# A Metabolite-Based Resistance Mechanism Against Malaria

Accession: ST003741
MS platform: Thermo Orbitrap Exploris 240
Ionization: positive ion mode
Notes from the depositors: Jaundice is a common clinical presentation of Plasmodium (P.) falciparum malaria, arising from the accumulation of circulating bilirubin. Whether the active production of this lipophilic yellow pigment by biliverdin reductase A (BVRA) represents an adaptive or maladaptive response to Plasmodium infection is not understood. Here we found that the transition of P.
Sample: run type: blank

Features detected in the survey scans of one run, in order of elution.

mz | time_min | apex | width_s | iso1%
262.0732 | 1.30 | 9.9e3 | 6 | -
343.3312 | 1.32 | 8.5e4 | 26 | -
365.3448 | 1.32 | 2.3e4 | 29 | -
359.3263 | 1.32 | 2.2e4 | 24 | -
374.2895 | 1.32 | 1.8e4 | 22 | -
300.2528 | 1.32 | 1.6e4 | 13 | -
394.3446 | 1.32 | 1.5e4 | 6 | -
732.5451 | 1.32 | 1.2e4 | 6 | -
127.1227 | 1.32 | 1.1e4 | 7 | -
440.2846 | 1.32 | 9.7e3 | 7 | -
209.1532 | 1.32 | 9.6e3 | 6 | -
420.3312 | 1.33 | 4.6e4 | 253 | -
392.3727 | 1.33 | 3.4e4 | 28 | -
404.2634 | 1.33 | 3.2e4 | 28 | -
388.2685 | 1.33 | 3.0e4 | 18 | -
390.2843 | 1.33 | 2.2e4 | 23 | -
344.2420 | 1.33 | 2.1e4 | 31 | -
436.2534 | 1.33 | 1.9e4 | 9 | -
478.3001 | 1.33 | 1.7e4 | 17 | -
370.3309 | 1.33 | 1.3e4 | 8 | -
249.2057 | 1.33 | 1.3e4 | 15 | -
444.3312 | 1.33 | 1.2e4 | 11 | -
540.4096 | 1.33 | 1.2e4 | 6 | -
344.2788 | 1.33 | 1.1e4 | 15 | -
291.2525 | 1.33 | 1.0e4 | 10 | -
326.2530 | 1.35 | 4.2e4 | 68 | -
421.2901 | 1.35 | 3.5e4 | 24 | -
257.2219 | 1.35 | 3.4e4 | 37 | -
464.3573 | 1.35 | 3.2e4 | 47 | -
354.2843 | 1.35 | 3.1e4 | 25 | -
332.3200 | 1.35 | 2.9e4 | 21 | -
332.3436 | 1.35 | 2.9e4 | 29 | -
644.4930 | 1.35 | 2.8e4 | 37 | -
374.2530 | 1.35 | 2.4e4 | 27 | -
389.3003 | 1.35 | 2.3e4 | 18 | -
341.3155 | 1.35 | 2.2e4 | 24 | -
360.2737 | 1.35 | 1.9e4 | 25 | -
284.3307 | 1.35 | 1.9e4 | 22 | -
396.3312 | 1.35 | 1.9e4 | 102 | -
372.2738 | 1.35 | 1.7e4 | 20 | -
430.3518 | 1.35 | 1.1e4 | 6 | -
296.2426 | 1.36 | 3.5e4 | 23 | -
395.3557 | 1.36 | 2.8e4 | 314 | -
287.1460 | 1.36 | 2.7e4 | 5 | -
370.2792 | 1.36 | 2.6e4 | 27 | -
91.0525 | 1.36 | 2.6e4 | 72 | -
524.3600 | 1.36 | 2.5e4 | 28 | 66
363.3097 | 1.36 | 2.4e4 | 18 | -
466.4092 | 1.36 | 2.4e4 | 22 | -
382.2792 | 1.36 | 2.2e4 | 33 | -
314.2683 | 1.36 | 1.9e4 | 31 | -
450.2691 | 1.36 | 1.7e4 | 11 | -
399.2497 | 1.36 | 1.5e4 | 21 | -
364.3052 | 1.36 | 1.5e4 | 14 | -
370.2945 | 1.36 | 1.3e4 | 9 | -
342.2997 | 1.36 | 1.2e4 | 13 | -
265.1641 | 1.38 | 5.6e4 | 6 | -
281.2946 | 1.38 | 5.1e4 | 24 | -
364.2324 | 1.38 | 5.0e4 | 24 | -
681.4821 | 1.38 | 4.9e4 | 170 | -
325.2479 | 1.38 | 4.7e4 | 22 | -
338.2531 | 1.38 | 4.0e4 | 199 | -
392.2635 | 1.38 | 4.0e4 | 26 | -
410.2741 | 1.38 | 3.1e4 | 25 | -
333.3285 | 1.38 | 3.0e4 | 34 | -
426.2690 | 1.38 | 2.8e4 | 24 | -
381.3398 | 1.38 | 2.8e4 | 209 | -
253.1642 | 1.38 | 2.6e4 | 22 | -
453.3971 | 1.38 | 2.6e4 | 57 | -
426.3054 | 1.38 | 2.5e4 | 30 | -
250.1644 | 1.38 | 2.5e4 | 4 | -
367.2683 | 1.38 | 2.1e4 | 100 | -
223.2165 | 1.38 | 2.0e4 | 19 | -
466.3003 | 1.38 | 1.7e4 | 18 | -
206.0664 | 1.38 | 1.7e4 | 24 | -
696.4364 | 1.38 | 1.5e4 | 6 | -
286.2008 | 1.38 | 1.5e4 | 17 | -
430.2792 | 1.38 | 1.4e4 | 15 | -
686.1996 | 1.38 | 1.3e4 | 25 | -
256.2995 | 1.39 | 5.8e4 | 30 | -
322.2581 | 1.39 | 5.2e4 | 28 | -
326.3775 | 1.39 | 5.1e4 | 66 | 31
378.3571 | 1.39 | 5.0e4 | 27 | -
448.3624 | 1.39 | 4.9e4 | 24 | -
327.2010 | 1.39 | 4.7e4 | 7 | -
608.3840 | 1.39 | 3.8e4 | 12 | -
366.2479 | 1.39 | 3.3e4 | 17 | -
436.3988 | 1.39 | 3.2e4 | 21 | -
209.2008 | 1.39 | 3.2e4 | 11 | -
652.4097 | 1.39 | 2.8e4 | 12 | -
448.2896 | 1.39 | 2.6e4 | 24 | -
373.3055 | 1.39 | 2.4e4 | 23 | -
377.3256 | 1.39 | 2.3e4 | 52 | -
303.2273 | 1.39 | 2.2e4 | 10 | -
103.0863 | 1.39 | 2.2e4 | 28 | -
422.3469 | 1.39 | 2.1e4 | 35 | -
464.2843 | 1.39 | 1.8e4 | 12 | -
356.2636 | 1.39 | 1.8e4 | 24 | -
237.2321 | 1.39 | 1.8e4 | 11 | -
454.3729 | 1.39 | 1.7e4 | 22 | -
386.2531 | 1.39 | 1.6e4 | 17 | -
408.2222 | 1.39 | 1.5e4 | 15 | -
380.2274 | 1.39 | 1.4e4 | 12 | -
384.3101 | 1.39 | 1.4e4 | 21 | -
75.0933 | 1.39 | 1.3e4 | 10 | -
462.3053 | 1.39 | 1.3e4 | 12 | -
564.3578 | 1.41 | 6.3e4 | 13 | 30
354.2479 | 1.41 | 5.2e4 | 6 | -
372.2585 | 1.41 | 5.0e4 | 9 | -
195.1851 | 1.41 | 4.5e4 | 9 | -
332.3173 | 1.41 | 3.7e4 | 25 | -
318.1905 | 1.41 | 3.7e4 | 26 | -
360.2374 | 1.41 | 3.6e4 | 26 | -
425.3660 | 1.41 | 3.5e4 | 65 | -
376.2323 | 1.41 | 3.5e4 | 19 | -
297.2895 | 1.41 | 3.2e4 | 13 | -
332.2427 | 1.41 | 2.9e4 | 28 | -
445.2873 | 1.41 | 2.7e4 | 9 | -
280.2630 | 1.41 | 2.7e4 | 191 | -
212.1641 | 1.41 | 2.7e4 | 84 | -
362.2167 | 1.41 | 2.5e4 | 20 | -
628.4981 | 1.41 | 2.5e4 | 33 | -
401.2613 | 1.41 | 2.4e4 | 16 | -
420.2585 | 1.41 | 2.4e4 | 21 | -
298.2217 | 1.41 | 2.3e4 | 18 | -
480.3520 | 1.41 | 2.3e4 | 19 | -
557.4442 | 1.41 | 2.2e4 | 42 | -
406.2429 | 1.41 | 2.2e4 | 22 | -
423.2742 | 1.41 | 2.2e4 | 12 | -
378.3208 | 1.41 | 2.2e4 | 23 | -
358.2217 | 1.41 | 2.2e4 | 22 | -
293.1953 | 1.41 | 2.0e4 | 303 | -
615.4859 | 1.41 | 2.0e4 | 31 | -
416.2847 | 1.41 | 2.0e4 | 11 | -
374.2167 | 1.41 | 1.9e4 | 21 | -
408.3313 | 1.41 | 1.9e4 | 63 | -
398.2741 | 1.41 | 1.9e4 | 30 | -
227.1274 | 1.41 | 1.8e4 | 304 | -
231.1699 | 1.41 | 1.8e4 | 16 | -
402.2479 | 1.41 | 1.8e4 | 21 | -
436.3624 | 1.41 | 1.6e4 | 10 | -
332.3478 | 1.41 | 1.5e4 | 10 | -
294.1906 | 1.41 | 1.4e4 | 8 | -
352.2323 | 1.42 | 8.4e4 | 25 | -
181.1696 | 1.42 | 6.7e4 | 5 | -
157.1696 | 1.42 | 6.7e4 | 3 | -
269.2583 | 1.42 | 6.5e4 | 4 | -
282.1906 | 1.42 | 6.3e4 | 4 | -
540.4459 | 1.42 | 5.7e4 | 175 | -
144.1745 | 1.42 | 5.4e4 | 4 | -
439.3815 | 1.42 | 4.7e4 | 214 | -
153.0908 | 1.42 | 4.3e4 | 5 | -
327.2165 | 1.42 | 4.1e4 | 7 | -
332.2063 | 1.42 | 4.0e4 | 25 | -
340.1960 | 1.42 | 4.0e4 | 4 | -
422.3833 | 1.42 | 3.8e4 | 23 | -
326.2167 | 1.42 | 3.4e4 | 11 | -
230.2474 | 1.42 | 3.4e4 | 7 | -
312.2011 | 1.42 | 3.0e4 | 7 | -
658.5074 | 1.42 | 2.9e4 | 39 | -
346.2581 | 1.42 | 2.7e4 | 15 | -
304.1750 | 1.42 | 2.6e4 | 32 | -
340.2322 | 1.42 | 2.6e4 | 15 | -
296.2579 | 1.42 | 2.5e4 | 29 | -
186.1121 | 1.42 | 2.3e4 | 8 | -
336.2374 | 1.42 | 2.3e4 | 25 | -
368.2270 | 1.42 | 2.3e4 | 19 | -
324.2010 | 1.42 | 2.3e4 | 15 | -
378.2478 | 1.42 | 2.2e4 | 20 | -
350.2166 | 1.42 | 2.1e4 | 29 | -
418.2429 | 1.42 | 1.9e4 | 23 | -
308.2790 | 1.42 | 1.8e4 | 18 | -
467.3005 | 1.42 | 1.8e4 | 10 | -
524.4511 | 1.42 | 1.7e4 | 23 | -
330.1905 | 1.42 | 1.7e4 | 24 | -
333.2994 | 1.42 | 1.6e4 | 27 | -
300.1819 | 1.44 | 8.2e4 | 4 | -
527.4337 | 1.44 | 3.8e4 | 101 | -
469.3919 | 1.44 | 3.7e4 | 41 | -
584.4720 | 1.44 | 3.6e4 | 69 | 45
480.3340 | 1.44 | 3.5e4 | 28 | -
312.2375 | 1.44 | 3.1e4 | 21 | -
146.0809 | 1.44 | 2.8e4 | 138 | -
288.1800 | 1.44 | 2.6e4 | 27 | -
685.2021 | 1.44 | 2.3e4 | 25 | -
324.2376 | 1.44 | 2.2e4 | 25 | -
832.2387 | 1.44 | 2.2e4 | 11 | 85
369.3470 | 1.44 | 2.0e4 | 7 | -
358.2946 | 1.44 | 2.0e4 | 30 | -
283.2738 | 1.44 | 1.9e4 | 16 | -
702.5346 | 1.44 | 1.8e4 | 21 | -
410.3469 | 1.44 | 1.8e4 | 40 | -
502.8489 | 1.44 | 1.8e4 | 47 | -
438.3416 | 1.44 | 1.6e4 | 29 | -
351.3292 | 1.44 | 1.4e4 | 7 | -
570.4564 | 1.46 | 7.5e4 | 30 | 39
261.1113 | 1.46 | 6.2e4 | 4 | -
614.4824 | 1.46 | 5.7e4 | 24 | -
758.2201 | 1.46 | 4.7e4 | 38 | 68
288.0836 | 1.46 | 3.1e4 | 19 | -
366.2843 | 1.46 | 2.8e4 | 19 | -
352.3052 | 1.46 | 2.5e4 | 34 | -
500.3783 | 1.46 | 2.2e4 | 31 | -
400.3050 | 1.46 | 2.2e4 | 38 | -
498.3992 | 1.46 | 2.2e4 | 21 | -
316.2476 | 1.46 | 2.1e4 | 27 | -
314.1958 | 1.46 | 1.9e4 | 30 | -
418.2792 | 1.46 | 1.9e4 | 21 | -
672.5242 | 1.46 | 1.8e4 | 15 | -
688.5189 | 1.46 | 1.8e4 | 26 | -
412.2897 | 1.46 | 1.7e4 | 26 | -
255.1589 | 1.46 | 1.7e4 | 13 | -
484.3471 | 1.46 | 1.7e4 | 13 | -
466.3729 | 1.46 | 1.6e4 | 20 | -
394.3436 | 1.46 | 1.5e4 | 6 | -
610.1828 | 1.46 | 1.2e4 | 7 | -
203.1082 | 1.47 | 5.8e4 | 4 | -
442.3366 | 1.47 | 3.7e4 | 203 | -
328.1950 | 1.47 | 3.6e4 | 7 | -
330.2270 | 1.47 | 3.6e4 | 27 | -
408.2587 | 1.47 | 3.2e4 | 26 | -
268.2114 | 1.47 | 3.1e4 | 11 | -
330.2634 | 1.47 | 2.8e4 | 33 | -
344.3345 | 1.47 | 2.5e4 | 24 | -
489.3134 | 1.47 | 2.5e4 | 11 | -
452.3574 | 1.47 | 2.3e4 | 31 | -
416.2643 | 1.47 | 1.8e4 | 19 | -
446.2742 | 1.47 | 1.7e4 | 22 | -
281.1954 | 1.47 | 1.5e4 | 22 | -
152.0703 | 1.49 | 4.7e4 | 5 | -
298.2735 | 1.49 | 4.0e4 | 217 | -
684.2015 | 1.49 | 3.3e4 | 160 | -
320.2061 | 1.49 | 3.3e4 | 25 | -
377.2284 | 1.49 | 3.2e4 | 101 | -
546.3732 | 1.49 | 3.1e4 | 14 | -
85.0758 | 1.49 | 2.8e4 | 31 | -
178.1587 | 1.49 | 2.6e4 | 28 | -
74.0973 | 1.49 | 2.4e4 | 7 | -
206.1899 | 1.49 | 2.1e4 | 27 | -
274.1645 | 1.49 | 1.9e4 | 32 | -
568.3860 | 1.49 | 1.8e4 | 23 | -
353.2357 | 1.49 | 1.5e4 | 21 | -
260.1259 | 1.49 | 1.4e4 | 31 | -
496.4199 | 1.50 | 7.5e4 | 145 | 31
268.1750 | 1.50 | 5.2e4 | 5 | -
238.1433 | 1.50 | 4.3e4 | 6 | -
352.3203 | 1.50 | 2.6e4 | 31 | -
223.1537 | 1.50 | 2.3e4 | 22 | -
406.2791 | 1.50 | 2.1e4 | 28 | -
336.2010 | 1.50 | 1.7e4 | 24 | -
234.2212 | 1.50 | 1.6e4 | 128 | -
142.1224 | 1.50 | 1.3e4 | 5 | -
664.4558 | 1.52 | 2.4e4 | 68 | -
255.2062 | 1.52 | 2.2e4 | 16 | -
337.3135 | 1.52 | 2.2e4 | 29 | -
376.2685 | 1.52 | 1.9e4 | 24 | -
229.2714 | 1.52 | 1.9e4 | 5 | -
348.2009 | 1.52 | 1.9e4 | 18 | -
450.3054 | 1.52 | 1.4e4 | 22 | -
188.2005 | 1.53 | 3.4e4 | 5 | -
114.0547 | 1.53 | 2.9e4 | 77 | -
190.9569 | 1.53 | 2.3e4 | 10 | -
440.3574 | 1.53 | 2.2e4 | 45 | -
188.9572 | 1.53 | 2.2e4 | 7 | -
480.4250 | 1.53 | 1.9e4 | 24 | -
541.4493 | 1.53 | 1.7e4 | 216 | -
158.1172 | 1.53 | 1.6e4 | 145 | -
310.2300 | 1.53 | 1.6e4 | 210 | -
422.2741 | 1.53 | 1.6e4 | 19 | -
288.2163 | 1.53 | 1.5e4 | 6 | -
242.1746 | 1.53 | 1.4e4 | 8 | -
651.1442 | 1.55 | 8.2e4 | 6 | -
222.1484 | 1.55 | 6.5e4 | 6 | -
153.1383 | 1.55 | 4.6e4 | 8 | -
288.2528 | 1.55 | 4.2e4 | 278 | -
239.1643 | 1.55 | 4.1e4 | 4 | -
182.9848 | 1.55 | 3.0e4 | 70 | -
409.3710 | 1.55 | 2.9e4 | 33 | -
225.1956 | 1.55 | 2.8e4 | 5 | -
306.1906 | 1.55 | 1.4e4 | 13 | -
223.9880 | 1.56 | 8.6e4 | 249 | -
130.0860 | 1.56 | 8.4e4 | 5 | -
216.1954 | 1.56 | 8.0e4 | 5 | -
136.1118 | 1.56 | 7.9e4 | 4 | -
200.2005 | 1.56 | 7.5e4 | 4 | -
225.1594 | 1.56 | 7.3e4 | 4 | -
318.2269 | 1.56 | 7.1e4 | 4 | -
142.1588 | 1.56 | 7.1e4 | 4 | -
229.1906 | 1.56 | 7.0e4 | 5 | -
96.0441 | 1.56 | 6.9e4 | 5 | -
198.1485 | 1.56 | 6.8e4 | 5 | -
242.2223 | 1.56 | 6.0e4 | 3 | -
174.1121 | 1.56 | 6.0e4 | 4 | -
372.2207 | 1.56 | 5.3e4 | 4 | -
111.0550 | 1.56 | 5.3e4 | 6 | -
295.2110 | 1.56 | 5.2e4 | 6 | -
201.1594 | 1.56 | 5.1e4 | 5 | -
172.1692 | 1.56 | 4.9e4 | 5 | -
272.1852 | 1.56 | 4.7e4 | 4 | -
226.1798 | 1.56 | 4.4e4 | 240 | -
338.2152 | 1.56 | 4.4e4 | 6 | -
157.1696 | 1.56 | 4.4e4 | 4 | -
180.1016 | 1.56 | 4.1e4 | 6 | -
271.2739 | 1.56 | 4.0e4 | 6 | -
342.2116 | 1.56 | 4.0e4 | 12 | -
358.2064 | 1.56 | 3.9e4 | 6 | -
125.0707 | 1.56 | 3.7e4 | 18 | -
382.2425 | 1.56 | 3.6e4 | 16 | -
208.1328 | 1.56 | 3.6e4 | 5 | -
180.1379 | 1.56 | 3.6e4 | 6 | -
236.1641 | 1.56 | 3.5e4 | 4 | -
432.2592 | 1.56 | 3.4e4 | 17 | -
362.2530 | 1.56 | 3.2e4 | 3 | -
159.1125 | 1.56 | 2.8e4 | 6 | -
200.1641 | 1.56 | 2.7e4 | 7 | -
304.2112 | 1.56 | 2.6e4 | 28 | -
267.1798 | 1.56 | 2.6e4 | 19 | -
290.1958 | 1.56 | 2.5e4 | 34 | -
198.1849 | 1.56 | 2.4e4 | 37 | -
214.1798 | 1.56 | 2.4e4 | 31 | -
258.2059 | 1.56 | 2.1e4 | 10 | -
199.1437 | 1.56 | 2.1e4 | 9 | -
152.1067 | 1.56 | 2.1e4 | 31 | -
184.1328 | 1.56 | 2.0e4 | 16 | -
230.1747 | 1.56 | 1.7e4 | 58 | -
213.1594 | 1.56 | 1.7e4 | 14 | -
231.0835 | 1.58 | 6.8e4 | 3 | -
244.1903 | 1.58 | 4.8e4 | 243 | -
215.1750 | 1.58 | 4.6e4 | 5 | -
110.0598 | 1.58 | 3.8e4 | 6 | -
72.0442 | 1.58 | 2.9e4 | 6 | -
256.2631 | 1.58 | 2.5e4 | 223 | -
186.1485 | 1.58 | 1.6e4 | 159 | -
138.0911 | 1.59 | 5.8e4 | 6 | -
102.0911 | 1.59 | 2.0e4 | 18 | -
176.1278 | 1.61 | 6.5e4 | 5 | -
127.1227 | 1.61 | 2.3e4 | 6 | -
126.0547 | 1.61 | 1.4e4 | 50 | -
144.1016 | 1.63 | 1.7e4 | 193 | -
207.1587 | 1.63 | 1.4e4 | 154 | -
161.9693 | 1.63 | 1.3e4 | 11 | -
296.1700 | 1.63 | 1.3e4 | 6 | -
124.0754 | 1.64 | 3.3e4 | 12 | -
233.9128 | 1.64 | 1.3e4 | 20 | -
209.2009 | 1.64 | 1.2e4 | 27 | -
453.3245 | 1.64 | 1.1e4 | 18 | -
80.9476 | 1.64 | 1.1e4 | 8 | -
334.2218 | 1.66 | 8.2e4 | 6 | 19
688.5191 | 1.66 | 1.4e4 | 20 | -
230.2475 | 1.66 | 1.0e4 | 12 | -
224.9881 | 1.66 | 1.0e4 | 7 | -
446.2588 | 1.67 | 2.9e4 | 13 | -
87.0551 | 1.67 | 1.4e4 | 5 | -
294.1905 | 1.67 | 1.1e4 | 12 | -
362.2168 | 1.67 | 1.1e4 | 24 | -
188.1641 | 1.69 | 6.3e4 | 7 | -
149.1184 | 1.69 | 3.3e4 | 4 | -
402.2115 | 1.69 | 2.1e4 | 5 | -
217.1907 | 1.69 | 1.3e4 | 48 | -
112.0503 | 1.69 | 1.2e4 | 24 | -
291.2524 | 1.69 | 1.0e4 | 14 | -
206.9136 | 1.69 | 1.0e4 | 9 | -
153.0907 | 1.70 | 2.6e4 | 138 | -
139.0863 | 1.70 | 1.6e4 | 5 | -
102.0547 | 1.70 | 1.3e4 | 20 | -
202.1070 | 1.70 | 1.1e4 | 5 | -
163.1326 | 1.70 | 1.1e4 | 8 | -
316.2477 | 1.70 | 9.8e3 | 8 | -
402.2326 | 1.72 | 4.6e4 | 11 | -
114.1275 | 1.73 | 2.5e4 | 6 | -
203.0886 | 1.73 | 2.3e4 | 7 | -
329.0045 | 1.73 | 1.6e4 | 30 | -
253.1278 | 1.73 | 1.4e4 | 8 | -
225.1957 | 1.73 | 1.3e4 | 7 | -
203.9936 | 1.73 | 1.2e4 | 12 | -
101.0595 | 1.73 | 1.2e4 | 27 | -
189.1311 | 1.73 | 1.1e4 | 9 | -
421.3347 | 1.73 | 9.8e3 | 9 | -
181.1067 | 1.75 | 2.3e4 | 6 | -
88.1118 | 1.76 | 6.5e4 | 9 | -
123.0914 | 1.76 | 1.3e4 | 10 | -
216.1590 | 1.76 | 1.2e4 | 11 | -
168.0652 | 1.78 | 2.4e4 | 13 | -
546.3734 | 1.78 | 2.1e4 | 24 | -
393.2969 | 1.78 | 1.8e4 | 68 | -
170.0875 | 1.78 | 1.1e4 | 7 | -
242.1747 | 1.78 | 1.0e4 | 11 | -
250.1773 | 1.78 | 9.7e3 | 18 | -
229.1987 | 1.80 | 3.1e4 | 262 | -
332.3176 | 1.80 | 2.3e4 | 20 | -
243.1824 | 1.81 | 2.3e4 | 46 | -
101.1071 | 1.81 | 1.3e4 | 15 | -
127.0724 | 1.81 | 1.2e4 | 52 | -
332.3476 | 1.81 | 9.9e3 | 14 | -
210.1123 | 1.83 | 2.0e4 | 65 | -
370.2946 | 1.83 | 1.1e4 | 7 | -
110.0962 | 1.83 | 1.0e4 | 6 | -
208.1540 | 1.84 | 3.4e4 | 9 | -
211.1689 | 1.84 | 1.1e4 | 6 | -
146.1537 | 1.86 | 3.5e4 | 7 | -
